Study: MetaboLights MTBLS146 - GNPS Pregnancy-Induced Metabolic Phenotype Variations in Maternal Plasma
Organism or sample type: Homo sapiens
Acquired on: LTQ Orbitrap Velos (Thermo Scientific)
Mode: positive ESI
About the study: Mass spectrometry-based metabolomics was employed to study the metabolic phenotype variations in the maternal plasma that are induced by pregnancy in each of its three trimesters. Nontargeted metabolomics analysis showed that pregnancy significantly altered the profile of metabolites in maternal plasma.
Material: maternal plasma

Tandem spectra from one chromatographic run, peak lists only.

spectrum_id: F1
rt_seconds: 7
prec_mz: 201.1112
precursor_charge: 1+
mz: [101.0885, 111.0745, 129.0806, 147.0456, 169.0105, 173.0949, 183.0728]
y: [37, 290, 999, 62, 129, 48, 940]

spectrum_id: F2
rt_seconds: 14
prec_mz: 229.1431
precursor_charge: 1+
mz: [83.1120, 111.0788, 129.1018, 141.1497, 147.0985, 193.1106, 211.1406]
y: [52, 54, 337, 41, 419, 113, 999]

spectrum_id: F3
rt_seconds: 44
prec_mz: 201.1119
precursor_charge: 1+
mz: [101.1041, 111.0979, 129.1008, 147.1129, 157.1081, 169.0246, 173.1473, 183.0814]
y: [44, 302, 983, 69, 30, 133, 37, 999]

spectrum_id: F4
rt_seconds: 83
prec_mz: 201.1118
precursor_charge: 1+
mz: [101.1167, 111.0885, 129.0718, 147.0520, 169.0966, 183.1051]
y: [46, 284, 939, 62, 126, 999]

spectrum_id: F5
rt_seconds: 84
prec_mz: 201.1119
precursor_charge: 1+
mz: [101.1216, 111.1010, 129.0925, 147.0691, 169.0080, 183.0884]
y: [48, 295, 999, 78, 108, 974]

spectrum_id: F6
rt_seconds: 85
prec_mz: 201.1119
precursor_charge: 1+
mz: [101.1159, 111.1037, 129.0638, 147.0879, 169.0525, 173.1659, 183.1390]
y: [42, 295, 995, 68, 119, 31, 999]

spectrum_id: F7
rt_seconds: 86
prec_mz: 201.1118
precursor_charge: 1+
mz: [101.1068, 111.0776, 129.0852, 147.0911, 169.0207, 183.1274]
y: [31, 302, 999, 64, 107, 972]

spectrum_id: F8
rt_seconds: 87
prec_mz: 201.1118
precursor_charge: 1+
mz: [101.1150, 111.0955, 129.0561, 147.1023, 155.0854, 169.0318, 183.1276]
y: [44, 285, 999, 76, 31, 102, 983]

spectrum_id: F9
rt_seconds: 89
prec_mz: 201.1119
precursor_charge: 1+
mz: [101.1251, 111.1006, 129.1069, 147.0978, 155.0497, 169.0222, 173.0482, 183.1043]
y: [35, 316, 990, 74, 55, 126, 32, 999]

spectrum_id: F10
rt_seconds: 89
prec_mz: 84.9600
mz: [55.0175, 57.0341, 59.0887, 71.0331]
y: [87, 999, 52, 151]

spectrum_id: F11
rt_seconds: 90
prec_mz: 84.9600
mz: [55.0281, 57.0500, 67.0649, 73.0277]
y: [119, 999, 418, 60]

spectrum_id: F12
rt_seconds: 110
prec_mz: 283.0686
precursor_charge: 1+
mz: [141.0721, 153.0583, 157.1257, 214.9004, 217.1561, 219.1589, 222.9986, 225.0287, 239.1118, 240.2315, 244.9349, 246.9554, 251.0971]
y: [40, 346, 38, 124, 157, 126, 56, 74, 999, 49, 42, 65, 39]

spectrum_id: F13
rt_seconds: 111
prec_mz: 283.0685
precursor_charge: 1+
mz: [141.0344, 153.0125, 157.1794, 214.9176, 217.1539, 219.1262, 223.0366, 224.9758, 239.1069, 240.0224, 245.0378, 246.9316, 265.2950]
y: [54, 399, 43, 81, 178, 152, 49, 81, 999, 48, 52, 42, 39]

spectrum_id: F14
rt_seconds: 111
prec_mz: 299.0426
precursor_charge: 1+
mz: [112.9970, 115.0115, 130.0507, 169.0811, 177.1072, 180.9685, 195.0181, 217.0770, 227.0808, 230.9950, 235.1484, 238.9523, 239.9087, 240.9557, 252.2745, 253.2807, 260.9524, 263.0279]
y: [108, 95, 85, 68, 144, 389, 65, 42, 188, 999, 128, 445, 74, 365, 97, 98, 283, 235]

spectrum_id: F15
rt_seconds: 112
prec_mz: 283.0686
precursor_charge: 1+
mz: [141.0320, 152.9456, 157.1522, 214.9213, 217.0876, 218.1829, 219.0961, 222.8804, 224.8921, 239.0461, 240.2217, 244.9084, 251.0814]
y: [46, 368, 45, 44, 194, 32, 154, 66, 46, 999, 47, 30, 32]

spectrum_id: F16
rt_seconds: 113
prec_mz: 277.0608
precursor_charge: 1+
mz: [146.9992, 150.0762, 151.1893, 185.1916, 190.0138, 193.0506, 204.0038, 208.8810, 217.0132, 219.1788, 219.8286, 231.1057, 239.0504, 241.0387, 247.2301, 259.0928, 260.1146, 265.0481]
y: [276, 39, 47, 54, 112, 98, 44, 422, 312, 812, 78, 154, 154, 274, 154, 999, 215, 44]

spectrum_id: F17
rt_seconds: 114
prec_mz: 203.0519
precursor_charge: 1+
mz: [112.9700, 114.1290, 143.0209, 175.0769, 185.1205]
y: [140, 55, 999, 76, 491]

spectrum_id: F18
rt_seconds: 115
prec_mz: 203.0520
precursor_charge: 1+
mz: [72.1027, 83.0852, 131.9972, 143.0946, 158.1046, 175.0890, 185.0697]
y: [50, 206, 48, 999, 76, 151, 679]

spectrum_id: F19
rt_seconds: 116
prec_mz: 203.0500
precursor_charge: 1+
mz: [83.0085, 112.0863, 115.1217, 120.9600, 133.1767, 142.9981, 146.0603, 149.8968, 157.1246, 158.1543, 159.1707, 172.1812, 185.0663, 186.0868]
y: [78, 44, 88, 46, 297, 928, 50, 60, 40, 999, 34, 229, 500, 163]

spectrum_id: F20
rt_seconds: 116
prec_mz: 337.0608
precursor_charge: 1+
mz: [132.0384, 138.0898, 146.0346, 175.0490, 178.0179, 203.1141, 204.0309, 217.0769, 221.0966, 233.0910, 235.0530, 247.0948, 275.0954, 277.0159, 279.1225, 291.0831, 293.1382]
y: [69, 76, 44, 220, 35, 999, 686, 611, 116, 179, 31, 889, 67, 34, 614, 141, 113]

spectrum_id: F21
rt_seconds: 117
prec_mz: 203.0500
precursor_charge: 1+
mz: [88.1131, 113.0058, 115.1567, 116.1114, 126.1259, 132.1267, 133.1707, 143.0090, 158.0924, 158.9066, 172.1503, 185.1467, 186.1362]
y: [407, 99, 196, 808, 62, 33, 218, 551, 999, 44, 799, 330, 98]

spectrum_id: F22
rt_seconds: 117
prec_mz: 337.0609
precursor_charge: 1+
mz: [132.0530, 138.1030, 146.0859, 175.0902, 178.0309, 203.1147, 204.0455, 217.0910, 221.1120, 233.0933, 247.1573, 275.1251, 277.0756, 279.1713, 291.1229, 293.1600]
y: [77, 64, 46, 240, 36, 999, 722, 665, 120, 184, 948, 73, 39, 683, 139, 140]

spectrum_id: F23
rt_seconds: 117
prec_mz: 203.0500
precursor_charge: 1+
mz: [113.1070, 116.1006, 133.0585, 143.1275, 158.1744, 172.1495, 175.1487, 185.1439]
y: [34, 459, 205, 180, 688, 999, 32, 119]

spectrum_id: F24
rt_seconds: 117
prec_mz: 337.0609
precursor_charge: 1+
mz: [132.0385, 138.1112, 146.1125, 160.0597, 175.0872, 178.0426, 203.0885, 204.0342, 217.1015, 221.0977, 233.1103, 235.1147, 247.1147, 275.1452, 279.1319, 291.0961, 293.1504]
y: [75, 73, 39, 35, 236, 43, 999, 721, 718, 117, 203, 36, 967, 73, 661, 136, 131]

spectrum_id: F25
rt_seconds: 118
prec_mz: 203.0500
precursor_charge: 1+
mz: [115.1108, 133.1775, 143.1080, 158.1443, 159.1162, 172.0852, 175.1133, 185.0467]
y: [195, 272, 209, 499, 34, 999, 42, 202]

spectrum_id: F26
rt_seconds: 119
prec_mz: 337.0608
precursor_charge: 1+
mz: [132.0109, 138.0695, 146.0422, 160.0663, 175.0468, 177.9963, 203.0623, 203.9954, 213.0703, 217.0680, 221.0824, 233.0665, 247.0893, 275.1081, 277.0781, 279.1037, 291.0979, 293.1053]
y: [77, 76, 39, 35, 223, 36, 999, 721, 32, 662, 118, 229, 975, 66, 30, 645, 122, 131]

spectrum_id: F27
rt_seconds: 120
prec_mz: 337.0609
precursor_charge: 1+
mz: [132.0294, 138.0970, 146.1188, 160.0587, 175.0707, 178.0310, 203.0878, 204.0216, 217.0807, 221.0796, 233.0908, 235.0714, 247.0792, 275.1101, 277.1805, 279.1084, 291.1261, 293.1291]
y: [67, 73, 42, 45, 232, 34, 999, 749, 649, 118, 197, 35, 906, 66, 31, 609, 120, 105]

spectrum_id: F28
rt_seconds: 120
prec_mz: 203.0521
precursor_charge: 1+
mz: [70.0592, 100.0822, 116.0920, 126.1417, 143.0800, 158.1305, 172.0724, 185.0876, 186.0873]
y: [110, 410, 482, 156, 212, 551, 999, 393, 136]

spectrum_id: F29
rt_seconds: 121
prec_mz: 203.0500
mz: [88.0908, 100.1182, 116.0595, 125.1265, 126.1397, 133.0831, 143.1261, 158.1968, 172.1032, 175.1340, 185.0885, 186.0727]
y: [240, 350, 360, 137, 173, 342, 221, 410, 999, 32, 402, 79]

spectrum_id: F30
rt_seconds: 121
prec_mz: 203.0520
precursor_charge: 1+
mz: [100.1383, 113.1333, 115.1384, 116.1425, 128.1712, 133.1210, 143.1268, 158.1665, 159.1049, 172.1578, 185.1583, 186.1356]
y: [495, 56, 150, 465, 37, 326, 393, 331, 59, 999, 559, 84]

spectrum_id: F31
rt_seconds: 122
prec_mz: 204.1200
mz: [85.0620, 144.1232, 145.0826]
y: [999, 58, 892]

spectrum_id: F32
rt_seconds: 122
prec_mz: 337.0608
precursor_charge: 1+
mz: [132.0447, 138.1476, 146.0604, 160.1046, 175.0837, 178.0406, 203.1009, 204.0316, 217.0800, 221.0919, 233.0839, 235.1357, 247.1263, 275.1151, 277.1014, 279.1436, 291.0895, 293.1602]
y: [77, 57, 43, 36, 215, 37, 999, 692, 615, 123, 191, 34, 809, 65, 31, 611, 117, 125]

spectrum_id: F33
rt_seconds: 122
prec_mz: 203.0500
mz: [113.1395, 115.1443, 117.0159, 125.1689, 126.1493, 132.0066, 133.1340, 143.1331, 146.1244, 147.1314, 158.1806, 167.1053, 172.1052, 175.1124, 185.0945, 186.2005]
y: [30, 220, 36, 315, 123, 52, 375, 999, 71, 31, 592, 83, 798, 61, 879, 58]

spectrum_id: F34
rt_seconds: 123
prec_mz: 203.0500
mz: [113.1544, 116.1588, 132.1199, 143.1233, 158.1965, 159.9872, 168.1571, 172.2156, 185.1431, 186.1910]
y: [87, 293, 62, 999, 490, 122, 41, 721, 859, 87]

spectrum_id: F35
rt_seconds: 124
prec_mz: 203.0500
mz: [83.0925, 116.1490, 126.1400, 143.1162, 158.1968, 159.0969, 160.0691, 164.8598, 171.1671, 183.9306, 185.1601]
y: [41, 424, 211, 925, 270, 110, 41, 42, 31, 69, 999]

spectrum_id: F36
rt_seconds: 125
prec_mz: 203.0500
mz: [85.0619, 113.0578, 114.1230, 116.1238, 125.1285, 126.1434, 133.1760, 139.1374, 143.0482, 157.1088, 158.1584, 166.9941, 172.2135, 175.1765, 185.0988, 186.1380]
y: [36, 188, 73, 761, 422, 191, 439, 42, 985, 80, 637, 61, 999, 203, 483, 116]

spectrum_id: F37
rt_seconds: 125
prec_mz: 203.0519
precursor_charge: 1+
mz: [83.0830, 114.1542, 115.0985, 116.1193, 133.1101, 143.1159, 158.1510, 160.0811, 161.2016, 171.2139, 172.1718, 185.1188, 186.1113]
y: [67, 42, 108, 247, 408, 999, 456, 42, 78, 110, 737, 724, 84]

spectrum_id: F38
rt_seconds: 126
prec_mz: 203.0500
mz: [103.0184, 115.1040, 116.1005, 128.0872, 132.0928, 133.1081, 143.0250, 144.1708, 158.1754, 159.0460, 185.1016]
y: [60, 167, 663, 58, 50, 303, 958, 32, 724, 132, 999]

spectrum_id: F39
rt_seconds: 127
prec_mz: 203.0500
mz: [113.1178, 115.0843, 116.1346, 125.1334, 126.1060, 143.0923, 144.1727, 158.1655, 159.1900, 160.1299, 161.0086, 167.1384, 168.2173, 172.1215, 175.1402, 185.1573, 186.1386]
y: [86, 173, 301, 218, 59, 713, 62, 445, 52, 50, 44, 42, 62, 598, 123, 999, 283]

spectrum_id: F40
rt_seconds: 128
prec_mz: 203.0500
mz: [72.0971, 100.1116, 143.1734, 146.0256, 158.1887, 171.0115, 172.0835, 175.1620, 185.1427, 185.8724]
y: [73, 650, 289, 103, 586, 65, 605, 222, 999, 71]

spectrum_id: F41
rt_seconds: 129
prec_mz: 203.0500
mz: [110.9699, 125.1332, 126.1332, 128.0323, 130.0605, 132.0338, 133.1258, 143.0943, 147.0105, 157.1263, 158.1506, 159.0886, 160.1078, 172.1527, 175.0418, 177.0684, 185.1359, 186.2041]
y: [31, 337, 483, 44, 55, 99, 416, 999, 55, 323, 364, 235, 120, 830, 121, 50, 851, 94]

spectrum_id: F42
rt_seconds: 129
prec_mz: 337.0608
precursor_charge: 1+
mz: [132.0285, 138.0874, 146.0342, 175.0726, 178.1464, 203.0980, 204.0026, 217.0858, 221.1066, 233.0958, 235.0785, 247.1075, 275.1128, 279.1141, 291.1284, 293.1281]
y: [72, 68, 44, 217, 35, 999, 701, 598, 111, 183, 32, 887, 51, 612, 100, 99]

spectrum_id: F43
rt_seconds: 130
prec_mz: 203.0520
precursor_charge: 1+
mz: [88.1106, 114.1088, 115.1198, 131.0934, 132.0780, 133.1329, 143.1503, 147.1940, 159.1111, 161.1701, 172.1367, 175.1166, 185.1457, 186.1399]
y: [71, 41, 76, 36, 61, 193, 721, 75, 49, 117, 386, 155, 999, 159]

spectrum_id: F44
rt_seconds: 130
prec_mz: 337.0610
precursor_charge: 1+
mz: [132.0407, 138.0993, 146.0566, 175.0822, 178.0124, 203.0666, 204.0109, 217.0849, 221.1107, 233.0678, 235.1311, 247.1186, 275.1296, 277.1006, 278.2598, 279.1276, 291.0914, 293.1601]
y: [75, 68, 48, 221, 34, 999, 692, 665, 116, 205, 35, 917, 62, 30, 33, 619, 98, 118]

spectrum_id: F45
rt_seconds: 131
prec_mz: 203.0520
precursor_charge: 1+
mz: [70.0718, 83.0210, 115.1271, 130.1706, 143.1493, 146.1607, 147.1311, 156.9656, 158.1335, 159.0693, 160.0649, 160.9602, 165.0574, 171.1026, 172.1669, 175.1516, 185.1055, 186.0681]
y: [116, 43, 49, 90, 409, 61, 99, 92, 128, 83, 183, 74, 99, 40, 417, 149, 999, 286]

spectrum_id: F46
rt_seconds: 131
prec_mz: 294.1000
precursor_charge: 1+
mz: [132.1286, 133.1115, 160.1155, 161.0822, 247.2112, 248.1820]
y: [176, 87, 999, 696, 73, 106]

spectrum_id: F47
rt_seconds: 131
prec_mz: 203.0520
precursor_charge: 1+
mz: [90.0511, 97.1321, 98.1364, 114.0576, 121.1180, 126.1537, 128.1602, 133.0542, 143.1562, 150.1197, 157.1230, 158.0444, 159.1227, 160.0609, 170.1936, 171.1965, 185.0875, 186.1697]
y: [70, 110, 56, 108, 83, 223, 48, 368, 422, 51, 158, 255, 340, 264, 53, 63, 999, 275]

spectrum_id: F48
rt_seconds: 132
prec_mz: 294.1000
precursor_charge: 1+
mz: [132.0908, 133.0828, 160.0514, 161.0541, 247.1702, 248.1353]
y: [183, 75, 999, 578, 80, 87]

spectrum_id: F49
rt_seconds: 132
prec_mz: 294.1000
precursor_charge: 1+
mz: [132.0660, 133.0895, 160.0679, 161.0631, 247.1659, 248.1687]
y: [172, 78, 999, 542, 78, 76]

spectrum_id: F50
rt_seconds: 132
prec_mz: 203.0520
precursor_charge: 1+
mz: [99.1267, 100.0624, 102.1267, 126.1245, 127.0541, 131.1421, 133.1233, 143.1478, 150.1887, 157.0556, 159.1607, 160.1274, 161.1394, 171.1167, 172.1454, 175.0655, 185.1461, 186.1735]
y: [113, 602, 151, 207, 119, 112, 238, 565, 101, 173, 318, 439, 199, 106, 278, 282, 999, 279]

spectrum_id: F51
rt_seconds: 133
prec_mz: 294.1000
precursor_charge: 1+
mz: [132.1031, 133.0907, 160.0899, 161.0516, 247.1718, 248.1389]
y: [178, 85, 999, 678, 69, 88]

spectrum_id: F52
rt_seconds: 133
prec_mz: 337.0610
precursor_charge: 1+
mz: [132.1192, 138.1004, 146.0961, 160.0848, 175.0453, 177.9986, 203.0987, 204.0156, 217.0884, 221.0823, 233.0981, 235.1078, 247.1001, 275.1238, 277.0764, 279.1115, 291.0820, 293.1354]
y: [78, 76, 42, 39, 234, 48, 999, 681, 597, 115, 197, 32, 914, 62, 32, 688, 125, 111]

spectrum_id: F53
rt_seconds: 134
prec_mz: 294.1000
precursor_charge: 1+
mz: [132.1331, 133.1297, 160.1292, 161.0907, 247.1719, 248.1649]
y: [182, 96, 999, 742, 65, 124]

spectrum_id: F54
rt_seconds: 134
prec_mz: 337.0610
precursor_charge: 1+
mz: [132.0595, 138.0963, 146.0519, 175.0477, 178.0179, 203.0845, 204.0268, 217.0686, 221.0588, 233.1002, 247.0902, 275.1182, 279.1332, 291.0987, 293.1469, 319.1461]
y: [74, 71, 46, 222, 44, 999, 702, 635, 117, 202, 908, 54, 616, 125, 111, 31]

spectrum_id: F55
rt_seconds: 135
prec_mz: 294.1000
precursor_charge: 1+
mz: [132.1031, 133.1167, 160.0793, 161.0715, 247.1392, 248.1327]
y: [181, 106, 999, 755, 70, 121]

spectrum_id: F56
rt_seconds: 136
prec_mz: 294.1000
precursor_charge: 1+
mz: [132.0899, 133.0795, 160.0846, 161.0525, 247.0964, 248.1144]
y: [171, 82, 999, 643, 67, 109]

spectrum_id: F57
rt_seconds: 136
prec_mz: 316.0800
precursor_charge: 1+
mz: [154.1922, 195.1548, 211.1865, 225.1953, 239.2031, 253.2443, 257.1991, 257.8504, 271.2010]
y: [53, 42, 68, 34, 228, 66, 999, 333, 68]

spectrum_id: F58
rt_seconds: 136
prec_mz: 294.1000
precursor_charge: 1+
mz: [132.1030, 133.0885, 160.0872, 161.0659, 247.1125, 248.1630]
y: [188, 84, 999, 583, 76, 101]

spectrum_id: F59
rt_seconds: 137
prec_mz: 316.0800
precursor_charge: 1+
mz: [154.1588, 156.1757, 168.1747, 183.1382, 195.1570, 199.1419, 207.1662, 211.1676, 213.2094, 225.2010, 239.1669, 240.1505, 253.2177, 255.2206, 258.1743, 271.1770]
y: [226, 172, 80, 60, 179, 48, 95, 301, 90, 154, 999, 38, 295, 98, 123, 309]

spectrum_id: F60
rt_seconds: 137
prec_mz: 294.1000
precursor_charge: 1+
mz: [132.1157, 133.1178, 160.1378, 161.0797, 247.1924, 248.1816]
y: [169, 81, 999, 639, 66, 95]

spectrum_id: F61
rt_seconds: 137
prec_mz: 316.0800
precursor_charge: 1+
mz: [154.1723, 156.2018, 168.2159, 183.1187, 195.1249, 199.1416, 207.1639, 211.1555, 213.1691, 225.1608, 239.1666, 253.2220, 255.2399, 258.2043, 271.1760, 297.1310]
y: [223, 156, 59, 37, 169, 42, 85, 282, 79, 148, 999, 290, 93, 50, 336, 36]

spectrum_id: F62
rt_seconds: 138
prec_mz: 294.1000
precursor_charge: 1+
mz: [132.0747, 133.0599, 160.0295, 161.0565, 247.1316, 248.1471]
y: [168, 78, 999, 634, 76, 103]

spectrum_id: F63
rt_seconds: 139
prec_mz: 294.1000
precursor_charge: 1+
mz: [132.1155, 133.0735, 160.0432, 161.0442, 247.1208, 248.1442]
y: [179, 77, 999, 620, 70, 107]

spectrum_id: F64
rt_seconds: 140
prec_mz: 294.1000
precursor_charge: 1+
mz: [132.0986, 133.1299, 160.0836, 161.0573, 247.1229, 248.1502]
y: [177, 80, 999, 575, 72, 74]

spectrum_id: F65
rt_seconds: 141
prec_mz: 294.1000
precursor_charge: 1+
mz: [132.0977, 133.0840, 160.0709, 161.0399, 247.1138, 248.1041]
y: [164, 95, 999, 776, 67, 126]

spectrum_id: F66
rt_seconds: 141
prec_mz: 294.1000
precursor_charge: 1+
mz: [132.0968, 133.1121, 160.0799, 161.0738, 247.1579, 248.1603]
y: [183, 97, 999, 770, 66, 118]

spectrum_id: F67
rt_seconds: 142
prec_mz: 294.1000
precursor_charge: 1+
mz: [132.0802, 133.0894, 160.0838, 161.0429, 247.1388, 248.1431]
y: [193, 77, 999, 640, 78, 92]

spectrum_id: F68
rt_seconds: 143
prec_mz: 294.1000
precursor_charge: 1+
mz: [132.1038, 133.0995, 160.1120, 161.0528, 247.1088, 248.1504]
y: [188, 114, 999, 859, 67, 152]

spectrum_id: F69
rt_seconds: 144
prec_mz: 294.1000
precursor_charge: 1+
mz: [132.0779, 133.0812, 160.0352, 161.0392, 247.1264, 248.1125]
y: [169, 85, 999, 594, 69, 103]

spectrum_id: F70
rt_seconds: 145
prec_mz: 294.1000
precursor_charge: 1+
mz: [132.1429, 133.1536, 160.1210, 161.1019, 247.1694, 248.1786]
y: [184, 107, 999, 796, 59, 126]

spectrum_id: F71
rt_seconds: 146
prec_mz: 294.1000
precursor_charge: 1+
mz: [132.1221, 133.1291, 160.0971, 161.0804, 247.1443, 248.1756]
y: [166, 88, 999, 656, 77, 107]

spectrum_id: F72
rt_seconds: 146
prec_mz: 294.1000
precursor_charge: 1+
mz: [132.0960, 133.1057, 160.0685, 161.0704, 247.1151, 248.1137]
y: [172, 67, 999, 619, 63, 75]

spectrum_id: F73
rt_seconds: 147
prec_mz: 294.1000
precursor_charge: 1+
mz: [132.1182, 133.1120, 160.1069, 161.0800, 247.1396, 248.1415]
y: [172, 86, 999, 699, 62, 112]

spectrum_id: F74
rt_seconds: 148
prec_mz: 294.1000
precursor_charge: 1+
mz: [132.1069, 133.1014, 160.0742, 161.0587, 247.1356, 248.1338]
y: [177, 94, 999, 786, 67, 112]
